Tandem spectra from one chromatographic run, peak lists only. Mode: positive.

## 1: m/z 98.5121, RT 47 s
88.0205 100
96.0047 83
79.0198 80
87.0236 23
80.9917 20

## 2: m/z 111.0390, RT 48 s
99.0134 100
88.0235 82
96.0094 74
87.0045 60
97.0281 51
79.0167 22
106.0236 12
105.0146 11
77.9982 11
90.0067 10
98.0294 10
111.0406 10
100.0314 9
101.0340 9
102.0325 9
98.0161 9
100.0473 9
91.0261 8
108.0162 8
97.0085 7
93.0323 7
108.9585 6

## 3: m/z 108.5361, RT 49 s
96.0106 100
87.0051 86
90.9484 69

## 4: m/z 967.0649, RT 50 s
922.0056 100
923.0074 24
107.9668 23
538.6141 23
789.9913 22
304.0117 20
446.9931 19
667.7554 19
589.0043 17
525.9513 17
658.1838 16
775.2548 15
504.0099 15
721.0096 15
431.9494 14
574.0098 14
656.6088 14
924.0048 14
524.8668 14
926.8795 14
201.2023 13
613.6745 13
779.6448 13
259.9385 13
321.9316 13
426.8743 13
922.4727 13
779.0731 12
565.9365 12
926.6616 11
790.9771 11
921.8087 11
451.2439 10
670.0021 10
790.0535 10
813.0779 10

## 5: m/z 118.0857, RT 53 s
118.0878 100
102.0555 16
100.0372 13

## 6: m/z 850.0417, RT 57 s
807.9990 100
850.0455 78
809.0074 37
418.9431 35
246.9293 34
425.1096 31
576.0352 29
743.8626 29
253.9857 29
662.0137 27
503.9291 27
431.9314 26
524.9756 26
808.1644 26
339.9281 25
643.1686 25
696.0081 25
532.7565 24
678.0010 24
611.5140 23
243.9333 23
675.9908 23
297.9279 22
543.9554 22
701.9101 20
227.9233 19
537.6774 19
657.9078 19
329.9850 18
563.9660 18
449.9607 17
655.9971 17
638.7246 16
746.4728 15
451.9490 14
734.7495 14

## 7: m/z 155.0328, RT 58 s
155.0350 100
138.0264 58
113.9637 54
110.0710 50
115.0400 46
95.0448 33
135.9441 33
137.0258 30
86.0951 23
109.0497 15

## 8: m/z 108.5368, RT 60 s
98.5117 100
99.5329 51
97.5162 32
90.9464 20

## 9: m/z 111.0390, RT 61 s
96.0105 100
100.0352 100
79.0303 90
105.0188 90
88.0223 81
79.0162 79
87.0013 75
87.9533 70
99.0159 65
87.0866 22
79.1116 21

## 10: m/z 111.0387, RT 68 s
96.0241 100
99.0132 84
88.0223 74
79.0162 73
92.9824 51
97.9309 44
100.1048 44
106.0337 16

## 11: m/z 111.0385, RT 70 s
90.0085 100
88.0232 99
96.0066 92
99.0079 74
89.9481 47

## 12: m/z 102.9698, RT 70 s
79.0185 100
88.0230 60
88.0558 17
97.0280 14

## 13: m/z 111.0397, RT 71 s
100.0372 100
99.0099 78
111.0434 75
87.0069 69
77.9998 66

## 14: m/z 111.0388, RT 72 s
99.0122 100
88.0256 69
87.0021 24
97.0283 23
105.0147 22
96.0084 21
99.8722 10
98.1040 9
89.9481 7

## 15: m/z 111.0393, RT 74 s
99.0128 100
100.0332 95
111.0412 93
88.0241 66
108.0162 66
103.1388 24
105.0127 22

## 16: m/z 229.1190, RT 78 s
210.9874 100
132.1009 92
118.0846 82
195.1353 82
116.9498 78
149.0600 74
151.0387 74
189.0301 71
183.1142 68
201.9699 40
212.8511 15

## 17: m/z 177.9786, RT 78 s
159.9703 100
141.9591 94
141.0939 69
89.9425 61
113.9658 56
160.1129 55
143.1006 53
132.1146 49
149.9803 44
133.0622 35
128.9485 28
159.1033 19
147.1767 6

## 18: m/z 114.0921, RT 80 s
114.0943 100
113.9616 28

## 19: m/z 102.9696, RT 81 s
90.0217 100
100.0372 94
97.0319 36

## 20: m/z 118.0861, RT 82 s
118.0857 100
101.0618 22

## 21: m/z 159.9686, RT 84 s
159.9679 100
141.0934 86
113.9678 47
84.9625 42
149.9801 42
143.1005 38
118.9424 36
97.0652 32
141.9589 24
138.8918 18
121.9575 18
95.0951 16

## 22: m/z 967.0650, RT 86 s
922.0031 100
923.0102 48
436.9460 24
319.9298 23
204.0601 22
498.9655 22
674.8315 21
808.0116 20
677.9646 19
348.9744 19
838.9636 18
565.9599 16
912.3261 16
924.0120 16
657.9893 15
789.9861 15
448.9154 14
453.9628 13
924.1691 12
350.9677 10
623.8752 10
876.8550 10
269.9002 8
923.6978 6
271.7879 6
500.4498 6
926.8603 5
921.2404 4
787.9420 3
910.3037 3

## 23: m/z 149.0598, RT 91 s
84.9552 100
80.9487 48
113.9615 48
130.9699 38
110.8674 28

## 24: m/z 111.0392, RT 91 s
99.0128 100
100.0307 53
96.0130 51
91.0279 40
87.0031 39

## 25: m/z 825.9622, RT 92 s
825.9649 100
596.0106 21
766.9849 20
624.0046 19
171.9581 19
429.9105 18
218.0800 17
243.8992 17
266.8781 16
767.1556 15
315.8928 15
771.8429 14
615.9020 14
467.9232 13
574.2237 13
693.9461 13
335.8866 12
265.8918 12
268.9932 12
376.8920 11
694.6610 11
719.1101 11
244.8719 11
736.0004 11
735.3048 10
248.7758 10
783.1506 9
581.4921 9
283.9186 9
357.9102 8
695.9423 8
433.9635 8
487.0835 8
671.6647 8
711.9739 7
763.1140 7

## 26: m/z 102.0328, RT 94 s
88.0251 100
79.0181 48

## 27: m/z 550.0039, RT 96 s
527.4792 100
441.0237 71
538.5004 70
133.9687 65
506.8296 55
115.9630 50
319.0203 49
250.9314 46
527.0000 46
478.8049 42
548.3411 38
527.9999 36
293.9507 34
335.2093 34
506.6506 29
509.9717 29
320.9584 28
476.9797 22
493.1126 20
406.4606 18
490.1198 10
212.0745 6

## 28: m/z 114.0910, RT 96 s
114.0920 100
79.0321 12

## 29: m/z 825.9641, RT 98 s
825.9628 100
251.9306 57
446.9423 52
744.1229 50
337.9043 44
546.0112 43
747.9236 43
226.8861 42
266.9073 41
778.8505 39
339.9317 38
821.9874 38
546.9500 36
581.9376 36
266.8813 34
822.0198 34
272.9395 32
535.7569 32
379.7648 29
308.1535 27
776.0402 25
335.8974 24
454.1408 24
822.0000 24
781.7603 23
293.0073 21
431.9407 20
525.0257 20
561.9378 20
766.1702 18
769.1554 18
781.0601 17
451.9152 15
163.1252 10
226.9999 7
443.0214 5

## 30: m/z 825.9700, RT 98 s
825.9744 100
166.0274 56
667.3077 44
577.9833 41
250.9124 38
337.8969 35
201.0385 32
237.9317 30
521.1201 29
693.9692 29
695.9344 29
823.0099 29
501.9496 28
535.1358 28
694.9489 28
506.9323 27
377.9114 26
796.0370 26
687.5272 25
467.9272 23
582.8972 19
693.9326 17
821.9894 17
582.9404 16
373.9145 15
590.4760 13
456.9537 12
456.4821 5
525.4037 5
601.5411 5
737.4946 5
760.1017 5

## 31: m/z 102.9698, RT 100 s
88.0222 100
97.0285 26
79.6820 3

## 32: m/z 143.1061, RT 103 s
143.1085 100
117.9667 61
91.0279 53
107.0874 51
85.0634 50
118.9620 50
97.1005 49
125.9837 47
115.9737 45
125.0964 44
84.9608 40
126.1020 40
93.0610 36

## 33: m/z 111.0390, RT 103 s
88.0226 100
99.0139 93
93.0437 84
98.8636 15

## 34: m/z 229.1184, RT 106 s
183.1105 100
149.0579 39
84.0470 38
184.1181 31
80.9451 29
159.9670 28
169.9282 26
118.0877 25
182.9843 21
211.1029 17
139.0021 14

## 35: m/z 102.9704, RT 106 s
88.0204 100
97.0286 57
79.0197 44

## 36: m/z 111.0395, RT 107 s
87.0041 100
96.0098 80
88.0241 52
99.0135 52
111.0426 50
97.0260 48
97.0031 43
77.9981 38
108.0204 38
100.0372 38
106.0133 37
83.0494 36
88.0073 36
79.0162 22

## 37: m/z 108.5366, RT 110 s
90.9597 100
98.9506 29

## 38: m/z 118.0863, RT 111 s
118.0855 100
116.9668 39
118.1871 9

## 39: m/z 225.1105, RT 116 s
225.1089 100
155.9718 38
137.1380 36
111.0810 35
183.9722 34
105.0717 32
95.0506 31
161.9746 31
177.9715 28
159.9695 27
207.1389 24
135.0993 23
166.9585 20
181.0478 19
166.0633 7

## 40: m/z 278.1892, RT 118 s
251.0826 100
101.0638 98
190.9316 85
192.0871 82
204.0886 80
225.1497 75
185.0904 74
212.9525 64
253.9065 61
92.0454 57
144.1059 41
233.1389 41

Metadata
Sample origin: Homo sapiens
Acquired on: maXis
Material: skin swab, Face
Time: week 9
Treatment: personal products resumed
Clinical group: healthy
Method: C18 positive ESI, maXis Q-TOF
Dataset: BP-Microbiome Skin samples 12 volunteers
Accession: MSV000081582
